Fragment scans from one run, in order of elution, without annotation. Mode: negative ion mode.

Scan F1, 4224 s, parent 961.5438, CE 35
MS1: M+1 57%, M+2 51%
Mass,Abundance
328.232,71.73
329.020,42.16
588.592,18.36
619.433,100.00
620.418,15.80
621.518,59.96
720.982,66.94
847.574,14.56
925.432,91.21
927.531,36.30

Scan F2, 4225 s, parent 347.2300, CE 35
Mass,Abundance
285.337,12.32
311.201,17.07
329.177,100.00

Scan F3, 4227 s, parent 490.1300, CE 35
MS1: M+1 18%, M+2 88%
Mass,Abundance
242.237,4.50
454.205,100.00
455.264,5.74

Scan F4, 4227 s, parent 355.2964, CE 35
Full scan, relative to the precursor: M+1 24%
Mass,Abundance
145.019,100.00
309.105,8.48
311.290,32.40
337.270,40.01
339.175,9.84

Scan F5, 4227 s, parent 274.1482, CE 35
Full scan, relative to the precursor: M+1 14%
Mass,Abundance
147.922,46.66
182.229,10.16
226.140,100.00
230.212,4.72

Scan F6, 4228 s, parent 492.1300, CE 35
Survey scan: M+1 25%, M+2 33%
Mass,Abundance
239.091,5.04
295.248,6.98
445.483,6.57
454.178,54.30
455.304,23.50
456.171,100.00

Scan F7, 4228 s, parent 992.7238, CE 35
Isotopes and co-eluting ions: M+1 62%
Mass,Abundance
380.241,80.91
618.577,69.68
651.973,57.91
743.231,42.85
891.201,78.32
934.139,100.00
935.489,39.16
942.463,57.32
946.173,32.98
949.832,99.66

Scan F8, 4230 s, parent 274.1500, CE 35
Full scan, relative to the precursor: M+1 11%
Mass,Abundance
148.019,52.93
182.206,12.09
226.113,100.00
230.134,5.58

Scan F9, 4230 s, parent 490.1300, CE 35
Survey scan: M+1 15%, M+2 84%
Mass,Abundance
454.216,100.00

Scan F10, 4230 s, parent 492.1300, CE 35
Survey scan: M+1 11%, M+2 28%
Mass,Abundance
407.170,4.65
454.258,59.91
455.242,20.46
456.286,100.00

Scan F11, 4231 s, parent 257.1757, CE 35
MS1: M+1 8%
Mass,Abundance
129.945,4.32
153.094,83.15
173.121,8.15
185.091,4.84
202.865,7.33
211.210,10.73
213.127,35.06
220.946,22.57
239.227,100.00
241.102,6.02

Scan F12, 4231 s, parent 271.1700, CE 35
Mass,Abundance
211.140,10.44
225.172,13.23
227.214,100.00
235.141,17.75
253.208,84.23
255.182,52.73

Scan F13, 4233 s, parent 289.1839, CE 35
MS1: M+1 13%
Mass,Abundance
271.208,100.00

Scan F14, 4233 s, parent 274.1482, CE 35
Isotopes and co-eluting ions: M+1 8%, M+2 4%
Mass,Abundance
148.033,44.31
182.197,9.34
226.159,100.00

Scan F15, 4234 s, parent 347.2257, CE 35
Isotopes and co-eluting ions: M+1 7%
Mass,Abundance
269.328,10.68
285.292,12.88
311.168,14.38
329.274,100.00

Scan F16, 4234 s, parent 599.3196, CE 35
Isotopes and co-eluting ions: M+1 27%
Mass,Abundance
222.948,5.36
241.045,50.44
241.966,13.43
283.335,64.65
284.295,100.00
315.232,38.35
316.220,10.74
419.398,23.94
420.412,32.84
557.453,4.56

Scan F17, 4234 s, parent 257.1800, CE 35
Mass,Abundance
84.931,18.76
141.183,4.99
153.094,100.00
176.992,5.72
195.118,36.50
197.093,8.98
202.890,5.29
213.166,17.03
220.880,34.84
241.190,30.47

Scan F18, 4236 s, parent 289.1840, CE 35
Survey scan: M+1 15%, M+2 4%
Mass,Abundance
271.222,100.00

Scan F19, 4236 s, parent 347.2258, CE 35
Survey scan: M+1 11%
Mass,Abundance
269.211,11.25
285.296,18.97
311.272,15.00
329.282,100.00

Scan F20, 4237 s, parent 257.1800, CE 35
Mass,Abundance
84.992,9.95
139.123,8.06
153.011,67.09
195.170,58.98
202.827,5.66
211.236,12.41
213.117,16.58
220.935,33.52
239.102,100.00
241.030,8.25

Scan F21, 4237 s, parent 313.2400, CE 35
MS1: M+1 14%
Mass,Abundance
185.171,95.51
253.285,9.49
255.221,50.49
267.058,10.32
269.103,28.98
277.194,18.43
284.903,7.41
293.057,7.47
295.206,100.00
296.363,6.53

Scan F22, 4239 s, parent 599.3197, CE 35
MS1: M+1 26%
Mass,Abundance
241.048,43.14
283.327,100.00
284.329,22.52
315.154,44.95
419.348,52.34
420.392,13.40

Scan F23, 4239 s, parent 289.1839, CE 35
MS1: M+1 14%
Mass,Abundance
271.200,100.00

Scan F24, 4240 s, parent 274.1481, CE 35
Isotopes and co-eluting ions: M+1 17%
Mass,Abundance
149.995,4.13
232.163,100.00

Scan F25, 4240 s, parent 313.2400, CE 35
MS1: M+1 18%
Mass,Abundance
183.228,12.10
185.084,100.00
199.125,7.06
237.200,15.58
253.251,8.15
255.226,52.98
269.275,9.51
277.313,15.45
293.172,5.57
295.225,98.44

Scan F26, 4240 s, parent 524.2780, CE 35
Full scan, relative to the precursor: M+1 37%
Mass,Abundance
164.001,13.12
228.166,30.32
277.135,10.83
349.392,16.24
393.015,9.83
437.278,100.00
478.144,9.14
480.172,11.54
486.322,30.10
488.256,23.33

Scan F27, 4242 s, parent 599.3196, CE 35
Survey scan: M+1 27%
Mass,Abundance
241.085,34.16
283.307,100.00
315.069,38.99
419.328,48.75

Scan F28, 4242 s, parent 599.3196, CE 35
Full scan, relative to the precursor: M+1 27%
Mass,Abundance
223.089,4.75
241.072,37.28
283.315,100.00
315.098,36.79
316.146,4.35
419.379,46.14
420.463,8.99

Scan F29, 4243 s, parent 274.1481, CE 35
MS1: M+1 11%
Mass,Abundance
232.111,100.00

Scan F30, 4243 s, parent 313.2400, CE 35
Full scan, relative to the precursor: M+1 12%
Mass,Abundance
185.129,100.00
237.128,14.81
239.268,8.36
249.100,5.64
255.104,49.17
277.322,10.81
283.304,7.70
293.246,6.36
295.215,80.96
297.242,5.89

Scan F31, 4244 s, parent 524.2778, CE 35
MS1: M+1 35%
Mass,Abundance
228.230,34.03
245.058,10.35
263.183,12.83
349.199,22.74
359.298,12.19
437.319,100.00
478.328,21.13
480.394,28.27
488.294,33.25
506.190,14.32

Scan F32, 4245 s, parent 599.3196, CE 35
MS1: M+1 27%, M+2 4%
Mass,Abundance
241.077,33.98
283.282,100.00
315.115,30.64
419.285,38.82

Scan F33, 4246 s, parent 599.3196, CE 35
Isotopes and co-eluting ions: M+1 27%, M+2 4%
Mass,Abundance
240.983,32.06
283.325,100.00
284.325,17.38
315.163,40.06
316.198,5.03
419.297,37.96
420.311,8.19

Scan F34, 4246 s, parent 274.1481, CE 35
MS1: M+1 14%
Mass,Abundance
232.193,100.00

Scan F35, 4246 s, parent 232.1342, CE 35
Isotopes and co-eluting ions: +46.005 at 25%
Mass,Abundance
128.005,100.00
188.212,4.58
204.168,9.74

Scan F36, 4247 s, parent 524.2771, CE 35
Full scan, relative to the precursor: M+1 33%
Mass,Abundance
164.078,11.64
228.143,31.91
349.037,10.98
436.788,12.77
437.504,100.00
470.483,11.11
478.318,14.10
480.388,22.81
486.285,26.25
488.166,27.25

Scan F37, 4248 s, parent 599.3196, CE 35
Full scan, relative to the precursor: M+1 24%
Mass,Abundance
241.027,67.09
315.102,75.78
419.397,100.00
553.413,4.17

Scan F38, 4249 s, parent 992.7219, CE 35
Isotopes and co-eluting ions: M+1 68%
Mass,Abundance
364.159,30.47
555.898,38.65
663.898,43.80
798.646,76.71
863.799,39.11
902.098,100.00
905.434,44.78
906.823,39.31
953.783,89.36
956.262,95.41

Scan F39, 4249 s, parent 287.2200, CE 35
Mass,Abundance
127.041,5.69
241.140,7.40
243.048,5.18
251.259,4.35
269.207,100.00

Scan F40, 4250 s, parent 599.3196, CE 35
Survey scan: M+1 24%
Mass,Abundance
241.039,64.40
242.068,26.34
283.348,100.00
315.187,50.59
316.126,45.83
419.512,50.29
420.389,50.10
438.368,9.94
555.297,18.01
565.109,13.43

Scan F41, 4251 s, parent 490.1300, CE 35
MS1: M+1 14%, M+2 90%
Mass,Abundance
452.184,4.01
454.220,100.00

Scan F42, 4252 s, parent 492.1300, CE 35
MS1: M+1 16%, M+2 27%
Mass,Abundance
454.245,49.68
455.474,21.77
456.269,100.00

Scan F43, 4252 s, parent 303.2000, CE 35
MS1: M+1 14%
Mass,Abundance
285.210,100.00

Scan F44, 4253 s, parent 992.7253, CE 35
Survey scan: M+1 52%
Mass,Abundance
524.387,70.80
636.847,40.38
732.166,32.89
739.620,40.33
772.121,76.27
773.630,100.00
884.947,33.62
913.082,66.36
954.308,35.23
974.469,90.92

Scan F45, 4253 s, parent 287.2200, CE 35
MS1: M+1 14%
Mass,Abundance
225.195,4.24
241.265,5.26
243.133,6.82
251.180,6.76
267.313,4.43
269.212,100.00

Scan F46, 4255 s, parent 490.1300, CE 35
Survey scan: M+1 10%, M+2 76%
Mass,Abundance
454.257,100.00

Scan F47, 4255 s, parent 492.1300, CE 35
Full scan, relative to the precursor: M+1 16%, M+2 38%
Mass,Abundance
454.298,52.59
455.236,20.20
456.254,100.00

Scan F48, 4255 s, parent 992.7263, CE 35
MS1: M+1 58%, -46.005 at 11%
Mass,Abundance
506.312,27.39
661.908,11.74
728.068,7.99
748.910,12.40
799.267,8.96
891.292,11.22
903.008,16.49
946.922,31.10
962.605,100.00
969.910,10.71

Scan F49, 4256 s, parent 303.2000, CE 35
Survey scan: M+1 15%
Mass,Abundance
285.218,100.00

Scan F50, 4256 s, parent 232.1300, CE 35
Mass,Abundance
127.991,100.00
187.952,14.31
203.967,10.91

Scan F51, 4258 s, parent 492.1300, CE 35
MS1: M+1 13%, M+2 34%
Mass,Abundance
454.235,52.64
455.434,26.59
456.341,100.00
457.385,4.61

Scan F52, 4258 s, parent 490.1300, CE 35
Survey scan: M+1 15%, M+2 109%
Mass,Abundance
454.199,100.00

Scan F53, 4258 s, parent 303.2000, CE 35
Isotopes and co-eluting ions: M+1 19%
Mass,Abundance
285.200,100.00

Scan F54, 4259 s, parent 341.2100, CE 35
Mass,Abundance
115.970,6.14
179.035,6.64
224.153,100.00
295.287,4.26
297.297,13.65
323.182,38.94
325.361,5.38

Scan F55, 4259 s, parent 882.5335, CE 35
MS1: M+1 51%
Mass,Abundance
492.250,14.09
506.263,11.13
524.459,25.59
621.818,10.28
667.731,9.61
669.638,16.76
707.637,34.11
751.537,100.00
752.580,6.78
846.368,6.95

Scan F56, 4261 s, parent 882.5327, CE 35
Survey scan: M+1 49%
Mass,Abundance
340.221,11.80
471.473,15.41
506.491,7.01
524.520,15.22
621.549,23.55
665.315,12.76
669.460,22.56
707.530,22.86
746.560,6.61
751.518,100.00

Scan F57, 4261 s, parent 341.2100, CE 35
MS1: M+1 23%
Mass,Abundance
116.017,5.96
210.159,4.80
224.103,100.00
253.285,4.35
297.294,13.87
323.341,26.39
325.377,4.28

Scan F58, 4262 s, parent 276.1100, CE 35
Mass,Abundance
184.116,67.63
228.132,38.33
232.125,100.00
258.030,10.02

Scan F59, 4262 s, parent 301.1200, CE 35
Mass,Abundance
221.253,6.62
227.183,5.63
233.114,4.90
256.203,20.28
257.117,29.49
263.278,5.10
281.329,6.12
283.112,100.00
284.008,6.90
285.192,11.74

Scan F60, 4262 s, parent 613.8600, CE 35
Mass,Abundance
331.311,28.10
485.571,36.60
500.210,27.39
539.371,48.56
545.185,100.00
567.006,69.29
576.347,50.34
577.246,28.52
578.366,60.74
595.463,65.19

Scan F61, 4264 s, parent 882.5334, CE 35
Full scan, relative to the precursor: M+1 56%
Mass,Abundance
471.357,7.70
492.410,5.09
524.364,18.65
525.122,4.70
538.533,4.57
621.676,12.11
669.539,22.51
707.613,16.66
751.581,100.00
864.189,4.27

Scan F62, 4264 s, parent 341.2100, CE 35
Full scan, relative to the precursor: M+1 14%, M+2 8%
Mass,Abundance
115.943,9.91
224.220,100.00
297.313,10.33
323.242,31.84

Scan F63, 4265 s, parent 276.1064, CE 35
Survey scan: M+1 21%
Mass,Abundance
184.029,100.00
228.128,30.27
232.219,48.78
257.103,4.17
258.015,6.30

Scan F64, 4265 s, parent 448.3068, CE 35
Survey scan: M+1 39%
Mass,Abundance
163.991,5.09
272.206,4.97
374.408,4.87
392.277,6.14
402.288,32.13
404.483,100.00
405.383,7.21
412.229,22.90
429.757,4.93
430.387,6.67

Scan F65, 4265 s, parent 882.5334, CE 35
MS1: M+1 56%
Mass,Abundance
524.594,31.71
590.694,21.92
621.569,18.31
622.501,28.32
669.579,26.15
670.565,31.59
707.619,18.74
708.542,23.86
751.519,100.00
752.628,99.37

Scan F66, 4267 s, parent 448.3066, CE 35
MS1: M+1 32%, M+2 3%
Mass,Abundance
402.366,17.38
404.409,100.00
412.107,10.91
429.227,4.80
430.450,9.07

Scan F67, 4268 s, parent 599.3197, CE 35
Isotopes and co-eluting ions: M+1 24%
Mass,Abundance
222.981,4.99
241.031,41.28
283.287,100.00
315.190,38.35
419.286,37.52
420.428,7.03
563.983,4.78

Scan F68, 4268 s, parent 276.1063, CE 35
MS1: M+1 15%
Mass,Abundance
117.092,5.19
184.087,100.00
228.052,50.88
232.164,31.01
257.288,5.95

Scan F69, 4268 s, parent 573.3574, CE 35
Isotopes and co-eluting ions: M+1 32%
Mass,Abundance
295.313,14.17
312.193,8.52
372.133,13.43
408.281,14.04
425.420,24.66
426.443,66.99
443.348,100.00
459.459,9.27
537.168,23.19
555.503,79.39

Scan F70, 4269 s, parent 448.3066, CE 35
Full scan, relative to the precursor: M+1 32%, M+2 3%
Mass,Abundance
355.346,12.73
402.291,19.62
403.323,14.89
404.394,100.00
405.351,39.94
411.287,7.97
413.285,17.53
414.385,24.65
430.364,8.88
431.366,16.81

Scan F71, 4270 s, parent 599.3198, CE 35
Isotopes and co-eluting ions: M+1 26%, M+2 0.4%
Mass,Abundance
241.072,37.65
283.295,100.00
315.101,35.74
419.335,36.74
581.210,5.09

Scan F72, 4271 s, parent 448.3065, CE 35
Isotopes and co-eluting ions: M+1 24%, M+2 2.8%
Mass,Abundance
304.360,13.38
355.151,14.62
377.276,15.09
402.269,85.16
403.892,76.46
405.410,33.59
410.175,17.07
412.151,48.46
430.437,100.00
431.335,19.49

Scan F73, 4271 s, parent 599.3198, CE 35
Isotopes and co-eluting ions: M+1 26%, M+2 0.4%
Mass,Abundance
223.055,8.08
241.029,47.02
283.323,100.00
315.203,47.05
316.235,4.63
419.352,62.84
420.422,5.07
564.147,6.09

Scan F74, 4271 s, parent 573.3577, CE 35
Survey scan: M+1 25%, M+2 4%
Mass,Abundance
215.203,8.20
312.328,12.95
329.245,12.95
408.281,21.13
425.403,17.36
426.453,53.66
443.420,100.00
459.297,11.14
537.117,10.94
555.464,70.51

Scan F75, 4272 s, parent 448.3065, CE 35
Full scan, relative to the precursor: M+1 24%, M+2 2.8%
Mass,Abundance
402.445,24.51
403.756,6.95
404.389,100.00
405.494,52.10
411.116,4.43
414.218,12.22
430.351,28.71
431.233,9.64

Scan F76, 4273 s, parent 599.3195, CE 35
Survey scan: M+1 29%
Mass,Abundance
241.104,25.51
283.308,100.00
315.174,30.81
419.380,37.60
581.310,6.92

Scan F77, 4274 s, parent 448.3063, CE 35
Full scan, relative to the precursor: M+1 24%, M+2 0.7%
Mass,Abundance
386.011,4.85
403.682,23.78
404.438,100.00
405.442,37.04
413.269,6.39
414.242,12.73
430.412,25.12
431.334,15.33

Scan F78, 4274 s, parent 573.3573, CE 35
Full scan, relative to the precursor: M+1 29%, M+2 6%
Mass,Abundance
215.183,11.37
295.277,13.43
311.365,10.30
408.310,20.58
425.432,41.06
426.294,64.16
443.322,100.00
537.342,17.08
555.366,97.46
556.452,10.81

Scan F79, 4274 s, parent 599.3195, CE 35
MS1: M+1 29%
Mass,Abundance
241.085,32.71
283.272,100.00
284.195,16.35
315.052,40.87
419.353,39.70
420.406,8.16

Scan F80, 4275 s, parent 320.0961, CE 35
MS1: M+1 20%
Mass,Abundance
276.262,100.00
285.075,7.61
301.368,26.71
302.035,15.84

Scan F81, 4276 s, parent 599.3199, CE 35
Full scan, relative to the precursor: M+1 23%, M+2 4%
Mass,Abundance
241.088,23.83
283.334,100.00
315.193,30.22
419.342,29.25

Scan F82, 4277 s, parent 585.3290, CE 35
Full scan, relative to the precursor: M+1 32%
Mass,Abundance
215.271,4.36
259.020,7.72
342.294,4.35
538.820,4.09
541.406,100.00
549.031,5.62
567.461,6.93

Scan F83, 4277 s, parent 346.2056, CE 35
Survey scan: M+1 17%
Mass,Abundance
148.055,65.87
197.178,19.58
254.212,28.17
274.209,14.06
298.316,100.00
302.184,20.70
327.271,81.20
328.335,58.59

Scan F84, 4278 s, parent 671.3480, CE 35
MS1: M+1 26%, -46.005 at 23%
Mass,Abundance
397.335,24.96
430.297,4.42
577.328,6.29
625.251,100.00
642.935,16.59
646.475,6.94
648.164,14.76
653.435,7.45

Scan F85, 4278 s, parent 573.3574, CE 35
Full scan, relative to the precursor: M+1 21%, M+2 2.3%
Mass,Abundance
295.299,18.97
312.359,19.81
329.209,15.71
426.354,59.42
427.291,18.52
443.378,100.00
444.396,22.00
538.397,14.31
555.474,78.42
556.462,24.77

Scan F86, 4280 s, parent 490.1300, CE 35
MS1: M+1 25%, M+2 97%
Mass,Abundance
452.231,4.23
454.213,100.00

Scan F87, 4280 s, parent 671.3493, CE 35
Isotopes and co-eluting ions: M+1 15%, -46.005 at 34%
Mass,Abundance
337.002,4.25
397.043,5.72
535.118,4.68
625.170,100.00
626.895,4.76

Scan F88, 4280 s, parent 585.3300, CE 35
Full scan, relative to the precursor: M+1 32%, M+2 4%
Mass,Abundance
215.122,6.07
259.079,22.55
342.380,7.95
381.367,4.01
538.705,10.21
541.548,100.00
549.039,4.15
567.000,7.25

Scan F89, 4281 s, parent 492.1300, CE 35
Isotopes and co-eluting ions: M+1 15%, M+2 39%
Mass,Abundance
454.206,40.31
455.256,21.04
456.225,100.00

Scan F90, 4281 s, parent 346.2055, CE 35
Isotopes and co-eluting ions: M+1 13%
Mass,Abundance
148.033,100.00
197.178,18.41
254.280,47.17
274.175,34.16
298.199,90.67
302.340,16.55
309.352,16.05
310.140,25.98
327.231,55.71
328.257,76.66

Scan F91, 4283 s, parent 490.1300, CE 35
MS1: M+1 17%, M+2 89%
Mass,Abundance
452.263,5.66
454.274,100.00

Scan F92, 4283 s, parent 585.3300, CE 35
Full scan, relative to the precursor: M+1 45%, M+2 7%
Mass,Abundance
259.217,6.57
541.413,100.00
549.334,7.59
567.249,8.25

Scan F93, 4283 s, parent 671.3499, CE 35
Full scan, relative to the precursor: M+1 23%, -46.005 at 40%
Mass,Abundance
397.173,24.12
428.448,4.06
535.630,4.17
575.120,6.00
591.482,4.11
607.464,5.76
625.267,100.00
635.537,5.01
662.910,10.91

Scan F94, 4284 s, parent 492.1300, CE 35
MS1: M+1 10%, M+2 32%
Mass,Abundance
454.223,38.43
455.320,30.62
456.199,100.00
457.116,7.84

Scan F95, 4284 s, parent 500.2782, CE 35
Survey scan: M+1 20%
Mass,Abundance
259.257,8.54
303.369,100.00
454.011,6.96
462.207,10.52
464.311,20.86

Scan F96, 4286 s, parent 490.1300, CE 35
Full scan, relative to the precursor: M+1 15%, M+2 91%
Mass,Abundance
453.698,8.62
454.310,100.00

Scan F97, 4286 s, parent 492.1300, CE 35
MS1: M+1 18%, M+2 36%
Mass,Abundance
454.181,39.40
455.187,10.33
456.269,100.00

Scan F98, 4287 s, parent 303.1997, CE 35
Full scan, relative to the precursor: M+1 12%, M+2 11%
Mass,Abundance
285.281,100.00

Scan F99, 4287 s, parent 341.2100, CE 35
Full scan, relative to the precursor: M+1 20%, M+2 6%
Mass,Abundance
115.921,5.85
210.025,5.18
211.221,4.62
224.105,100.00
297.310,12.57
322.362,8.20
323.298,33.11
325.290,6.59

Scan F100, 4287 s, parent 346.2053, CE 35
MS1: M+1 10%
Mass,Abundance
147.939,64.65
197.143,17.46
254.179,32.37
274.223,88.33
298.239,100.00
309.372,20.61
310.324,13.17
311.237,15.76
327.236,21.01
328.232,63.23

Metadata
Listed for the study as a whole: food metagenome, blank sample
Instrument: LTQ-FT (Thermo Fisher Scientific)
Sample: organism: food metagenome; food: Cheese (Parmesan)
Project: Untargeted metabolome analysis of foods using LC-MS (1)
